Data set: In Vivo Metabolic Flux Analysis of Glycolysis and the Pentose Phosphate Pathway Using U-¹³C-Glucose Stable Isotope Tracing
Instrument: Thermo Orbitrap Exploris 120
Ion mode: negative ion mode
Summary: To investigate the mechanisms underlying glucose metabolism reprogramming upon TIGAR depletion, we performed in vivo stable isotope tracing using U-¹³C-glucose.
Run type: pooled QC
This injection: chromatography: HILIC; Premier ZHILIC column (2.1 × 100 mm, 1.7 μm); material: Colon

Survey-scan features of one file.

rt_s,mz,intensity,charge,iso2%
334,216.8538,2.0e5,-,-
335,328.0344,1.1e6,1,5
335,178.8841,8.9e5,-,-
335,607.0213,7.3e5,-,-
335,134.0472,3.1e5,-,-
335,400.9710,2.9e5,-,-
335,629.0027,2.5e5,-,-
335,254.9912,1.9e5,-,-
335,362.9863,1.3e6,-,-
335,275.0174,9.0e5,1,-
335,274.8722,8.3e5,-,-
335,382.9606,5.4e5,-,-
335,103.0037,4.6e5,-,-
335,141.0169,4.6e5,-,-
335,731.1347,4.5e5,1,-
335,265.1479,4.4e5,-,-
335,378.9602,4.3e5,-,-
335,622.9957,3.1e5,-,-
335,460.9633,8.8e5,-,-
335,476.9372,4.2e5,-,-
335,182.9969,2.8e5,-,-
335,558.9403,2.6e5,-,-
335,198.8932,6.3e5,-,-
335,202.9689,3.8e5,-,-
335,179.8844,3.6e5,-,-
335,438.9811,3.3e5,-,-
335,280.0133,2.8e5,-,-
335,425.0076,2.5e5,-,-
335,560.9037,2.3e5,-,-
335,296.0082,2.2e5,-,-
335,450.8380,2.0e5,-,-
336,314.9054,1.2e6,-,-
336,216.9284,1.2e6,-,-
336,152.9864,7.0e5,-,-
336,330.8793,5.9e5,-,-
336,412.8822,4.1e5,-,-
336,547.1212,3.2e5,1,-
336,452.8018,2.0e5,-,-
336,436.8279,4.9e5,-,-
336,232.9024,4.0e5,-,-
336,428.8560,2.6e5,-,-
336,428.8471,2.5e5,-,-
336,350.9343,2.1e5,-,-
336,334.8797,1.8e6,1,5
336,487.1000,1.4e6,1,-
336,198.9179,7.2e5,-,-
336,174.9469,6.3e5,-,-
336,260.9391,5.0e5,-,-
336,781.0309,5.0e5,1,-
336,448.9112,4.2e5,-,-
336,732.7226,3.0e5,-,-
336,80.9633,2.7e5,-,-
336,879.0075,2.5e5,-,-
336,634.7455,2.4e5,-,-
336,554.7788,2.2e5,-,-
337,236.9027,1.6e6,-,-
337,390.9002,1.0e6,-,-
337,683.0538,7.9e5,1,-
337,488.8771,6.1e5,-,-
337,298.8584,5.2e5,-,-
337,326.9888,5.1e5,-,-
337,610.7997,4.3e5,-,-
337,254.9133,3.5e5,-,-
337,398.8860,3.0e5,-,-
337,586.8540,2.2e5,-,-
337,429.0301,3.0e5,-,-
337,743.8983,2.6e5,-,-
337,645.9215,4.1e5,-,-
337,547.9445,2.1e5,-,-
337,914.1287,2.0e5,-,-
337,203.0822,2.8e5,-,-
337,138.9802,2.1e5,-,-
338,621.9758,4.9e5,-,-
338,509.9875,3.6e5,-,-
338,408.0118,2.6e5,-,-
338,293.1794,2.1e5,-,-
338,1040.1689,2.8e5,-,-
338,719.9528,2.3e5,-,-
338,523.9991,1.4e6,1,6
338,322.0445,6.9e5,-,-
338,711.1169,3.3e5,1,-
338,643.9579,7.8e5,-,-
338,875.0334,4.9e5,1,-
338,448.0041,3.6e5,-,-
339,231.0275,5.8e5,-,-
339,891.0071,2.0e5,-,-
339,545.9810,1.6e6,1,-
339,71.0139,1.5e6,-,-
339,561.9553,4.9e5,-,-
339,279.5665,3.2e5,-,-
339,204.9990,3.1e5,-,-
339,659.9324,2.9e5,-,-
339,525.9472,2.5e5,-,-
339,134.0472,6.8e5,-,-
339,296.8201,3.0e5,-,-
339,755.0742,2.6e5,-,-
339,338.9886,3.8e5,-,-
339,992.0767,3.0e5,-,-
340,637.0576,8.8e5,1,-
340,308.0055,8.3e5,-,-
340,563.0320,7.7e5,1,-
340,685.0066,5.2e5,-,-
340,405.9823,3.5e5,-,-
340,659.0397,2.6e5,-,-
340,141.2626,2.4e5,-,-
340,150.9707,2.3e5,-,-
340,427.9644,2.2e5,-,-
340,587.0290,2.9e5,-,-
340,202.9689,2.4e5,-,-
340,617.0186,2.2e5,-,-
340,664.9730,8.8e5,1,-
340,323.0286,6.2e5,1,-
340,340.9370,6.0e5,-,-
340,798.0656,3.9e5,1,-
340,848.0937,2.9e5,-,-
340,259.0129,2.0e5,-,-
340,483.0311,2.0e5,-,-
341,202.0788,1.4e6,-,-
341,519.0412,1.2e6,1,-
341,452.0477,7.2e5,1,-
341,663.0839,3.2e5,-,-
341,141.2631,3.1e5,-,-
341,828.0542,2.7e5,-,-
341,225.0075,2.1e5,-,-
341,730.0770,1.2e6,1,-
341,203.0866,8.8e5,-,-
341,485.1018,5.7e5,1,-
341,941.1126,4.1e5,1,-
341,987.1181,2.4e5,-,-
341,776.0833,2.0e5,-,-
341,289.9949,1.8e6,1,-
341,843.1357,1.1e6,1,-
341,501.0307,8.3e5,-,-
341,120.9809,6.1e5,-,-
341,158.9391,2.8e5,-,-
341,191.0198,1.7e6,-,-
341,192.0180,1.1e6,-,-
341,583.1988,4.4e5,2,-
341,752.0589,3.0e5,-,-
341,865.1176,2.9e5,-,-
341,654.0816,2.6e5,-,-
341,73.0295,2.3e5,-,-
341,227.0231,2.3e5,-,-
341,443.0463,2.1e5,-,-
342,112.0517,7.3e5,-,-
342,409.0431,5.8e5,1,-
342,399.0462,3.2e5,-,-
342,541.0234,2.7e5,-,-
342,329.9875,2.4e5,-,-
342,501.0416,2.1e5,-,-
342,140.0118,1.5e6,-,-
342,226.0391,9.4e5,1,-
342,298.0238,6.4e5,1,-
342,166.0179,4.2e5,-,-
342,470.0581,4.0e5,-,-
342,149.9867,3.4e5,-,-
342,268.9160,3.3e5,-,-
342,208.0285,2.0e5,-,-
342,254.0340,4.7e5,-,-
342,356.9993,4.3e5,-,-
342,306.9399,2.3e5,-,-
342,165.0404,5.3e5,1,-
342,87.0087,4.7e5,-,-
342,519.0522,4.3e5,1,-
343,219.9781,8.9e5,-,-
343,168.9909,2.1e5,-,-
343,759.0229,3.2e5,1,-
343,176.9360,1.5e6,-,-
343,72.9931,5.2e5,-,-
343,379.0077,3.5e5,-,-
343,217.9891,2.8e5,-,-
343,275.0217,2.2e5,-,-
344,237.9887,1.3e6,1,-
344,89.0244,1.2e6,-,-
344,281.0309,1.2e6,1,-
344,303.0129,9.5e5,1,-
344,661.0460,5.2e5,-,-
344,802.0651,5.0e5,1,-
344,154.9656,3.4e5,-,-
344,845.1069,3.2e5,1,-
344,943.0838,3.1e5,-,-
344,520.0269,3.1e5,-,-
344,400.9897,3.0e5,-,-
344,141.0152,3.0e5,-,-
344,704.0882,2.6e5,-,-
344,900.0420,2.5e5,-,-
344,444.0319,2.4e5,-,-
344,563.0692,2.2e5,-,-
344,618.0039,2.9e5,-,-
344,239.9371,2.6e5,-,-
344,422.0499,2.2e5,-,-
344,331.9477,2.0e5,-,-
344,241.9601,4.0e5,-,-
344,318.9868,3.3e5,-,-
344,322.0446,1.6e6,1,-
345,111.0088,1.4e6,-,-
345,259.9706,6.2e5,-,-
345,391.0552,4.1e5,1,-
345,275.9446,2.2e5,-,-
345,420.0215,2.0e5,-,-
345,116.9285,7.9e5,-,-
345,173.0091,2.4e5,-,-
345,216.9284,2.0e5,-,-
345,165.0405,5.6e5,-,-
345,444.0912,4.6e5,1,-
345,170.9391,3.7e5,-,-
345,232.9761,2.8e5,-,-
345,72.0172,2.2e5,-,-
346,608.0542,4.5e5,1,-
346,214.9290,2.7e5,-,-
346,891.1135,2.4e5,1,-
346,706.0322,2.2e5,1,-
346,580.9868,2.1e5,-,-
346,565.0121,6.2e5,1,-
346,243.0181,2.2e5,-,-
346,662.9890,2.2e5,-,-
346,111.0088,1.5e6,-,-
346,621.0375,9.6e5,1,8
346,261.0381,9.2e5,1,-
346,467.0351,3.7e5,1,-
347,138.9707,1.0e6,-,-
347,75.0088,7.2e5,-,-
347,94.9808,5.1e5,-,-
347,360.9633,2.4e5,-,-
347,194.9058,1.6e6,-,-
347,378.9813,4.0e5,-,-
347,199.0012,3.2e5,-,-
347,356.9993,3.1e5,-,-
347,236.9027,2.2e5,-,-
347,358.9477,1.4e6,1,3
347,116.9286,1.2e6,-,-
347,519.0522,4.6e5,1,-
347,126.9493,2.9e5,-,-
347,302.0647,6.7e5,1,-
347,147.0299,3.4e5,-,-
348,549.0628,5.0e5,1,-
348,133.0162,4.1e5,-,-
348,100.9336,3.5e5,-,-
348,134.0179,8.3e5,-,-
348,579.0733,2.7e5,-,-
348,408.9918,2.3e5,-,-
348,282.0289,5.3e5,1,-
348,178.8843,4.9e5,-,-
348,274.8722,4.7e5,-,-
348,144.9235,2.1e5,-,-
348,306.9399,8.4e5,-,-
348,693.0353,3.4e5,1,-
348,200.9497,2.9e5,-,-
348,172.9547,2.2e5,-,-
348,172.9183,2.1e5,-,-
348,387.0008,2.0e5,-,-
349,75.0088,1.2e6,-,-
349,522.9539,8.4e5,1,-
349,85.0043,4.1e5,-,-
349,538.9287,2.9e5,-,-
349,265.1479,2.2e5,-,-
349,502.9202,1.7e6,1,-
349,89.0244,1.1e6,-,-
349,424.9768,9.4e5,1,6
349,806.9972,8.1e5,1,-
349,96.9601,6.4e5,-,-
349,440.9508,4.7e5,-,-
349,207.0146,3.1e5,-,-
349,828.9793,2.6e5,-,-
349,544.9359,2.5e5,-,-
349,323.0286,2.3e5,-,-
349,78.9584,2.1e5,-,-
350,319.0436,1.3e6,1,-
350,480.9722,6.5e5,1,-
350,418.9688,5.4e5,1,-
350,178.8843,5.0e5,-,-
350,788.0350,3.5e5,1,-
350,804.0092,2.2e5,-,-
350,269.9160,2.1e5,-,-
350,268.9160,1.4e6,-,-
350,168.9909,1.4e6,-,-
350,766.0529,1.2e6,1,8
350,112.0517,5.0e5,-,-
350,195.9058,3.3e5,-,-
350,363.0476,2.8e5,-,-
350,497.9837,2.0e5,-,-
350,725.1087,1.5e6,1,7
350,173.0091,1.0e6,-,-
350,384.0326,8.4e5,1,-
350,482.0096,6.4e5,1,-
350,461.9760,5.3e5,1,12
350,747.0907,4.7e5,1,-
350,457.1006,3.8e5,1,-
350,272.8831,3.4e5,-,-
350,763.0657,2.3e5,1,-
351,147.0299,3.5e5,-,-
351,400.0065,3.4e5,1,-
351,460.0184,2.0e5,-,-
351,435.1191,9.4e5,1,4
351,189.0517,6.3e5,1,-
351,203.0674,3.0e5,-,-
351,545.1169,4.5e5,1,-
351,96.9601,3.7e5,-,-
351,567.0988,2.2e5,-,-
352,728.1844,2.7e5,-,-
352,387.1174,1.4e6,1,3
352,141.0169,5.0e5,-,-
352,140.0118,4.2e5,-,-
352,221.0601,2.5e5,-,-
352,146.0459,2.1e5,-,-
353,813.2601,3.2e5,-,-
353,744.1456,2.2e5,1,-
353,132.0303,8.5e5,1,5
353,646.1682,6.9e5,1,-
353,280.0356,5.1e5,-,-
353,630.1938,4.2e5,1,-
353,88.0404,3.6e5,-,-
353,275.0217,3.0e5,-,-
353,122.9853,2.3e5,-,-
353,829.2341,4.8e5,1,-
353,135.0185,3.6e5,-,-
353,134.0472,2.7e5,-,-
354,96.9696,1.7e6,-,-
354,608.2120,1.0e6,1,-
354,791.2780,6.7e5,1,-
354,728.1694,2.0e5,-,-
354,178.0721,2.2e5,-,-
354,154.9474,2.0e5,-,-
354,134.0176,1.3e6,1,-
354,89.0244,1.0e6,-,-
354,174.9469,2.2e5,-,-
354,195.0510,2.1e5,-,-
355,306.0766,1.5e6,1,5
355,480.1558,7.3e5,1,5
355,132.0303,6.5e5,-,-
355,111.0088,1.9e6,-,-
355,96.9601,1.7e6,-,-
355,196.0365,2.4e5,-,-
355,236.9880,6.3e5,-,-
355,203.1037,4.0e5,1,-
356,87.0087,6.2e5,1,-
356,147.0299,3.8e5,-,-
356,209.0303,2.5e5,-,-
356,165.0405,8.5e5,-,-
356,536.0688,5.3e5,1,-
356,196.8948,2.7e5,-,-
356,197.0398,2.2e5,-,-
356,116.9286,1.3e6,-,-
357,134.8946,4.2e5,-,-
357,313.0040,2.3e5,-,-
357,280.0261,3.3e5,-,-
357,216.9094,1.0e6,-,-
357,97.9595,5.2e5,-,-
357,377.9935,1.6e6,1,9
357,252.9147,3.5e5,-,-
357,236.8837,3.3e5,-,-
357,260.8395,3.0e5,-,-
357,232.8833,2.7e5,-,-
357,195.9268,2.7e5,-,-
357,561.0592,2.5e5,1,-
358,156.9269,3.9e5,-,-
358,176.9169,3.9e5,-,-
358,79.9573,2.9e5,-,-
358,196.8854,1.4e6,-,-
358,179.8826,8.8e5,-,-
358,295.8936,3.6e5,1,-
358,540.0557,4.7e5,1,-
358,378.9717,3.5e5,-,-
358,116.9286,1.2e6,-,-
358,184.9856,6.8e5,-,-
358,625.9367,4.5e5,-,-
358,787.0216,2.9e5,1,-
358,134.0472,2.9e5,-,-
358,199.0013,2.4e5,-,-
359,519.0522,5.8e5,-,-
359,788.0006,3.3e5,-,-
359,949.0837,2.0e5,-,-
359,358.9477,1.6e6,1,-
359,231.1350,4.5e5,1,-
359,766.0183,4.1e5,-,-
359,711.0371,3.1e5,-,-
359,416.9566,2.0e5,-,-
359,689.0544,1.4e6,1,-
359,116.9286,1.0e6,-,-
359,372.9847,5.4e5,-,-
360,284.9109,4.9e5,-,-
360,322.9939,4.7e5,-,-
360,332.0305,2.5e5,-,-
360,445.0158,2.0e5,-,-
360,165.0405,1.6e6,-,-
360,282.9531,1.3e6,-,-
360,193.0264,5.2e5,-,-
360,166.9751,4.7e5,-,-
360,533.9479,4.5e5,2,-
360,209.0303,3.1e5,-,-
360,195.0331,2.7e5,-,-
360,806.9191,2.1e5,2,-
360,134.0472,1.8e6,-,-
360,603.9564,1.7e6,1,8
360,561.9080,1.2e6,-,-
360,89.0244,8.5e5,-,-
360,201.0710,7.2e5,-,-
360,173.0091,6.7e5,-,-
360,235.9737,6.3e5,1,-
360,329.0281,5.9e5,-,-
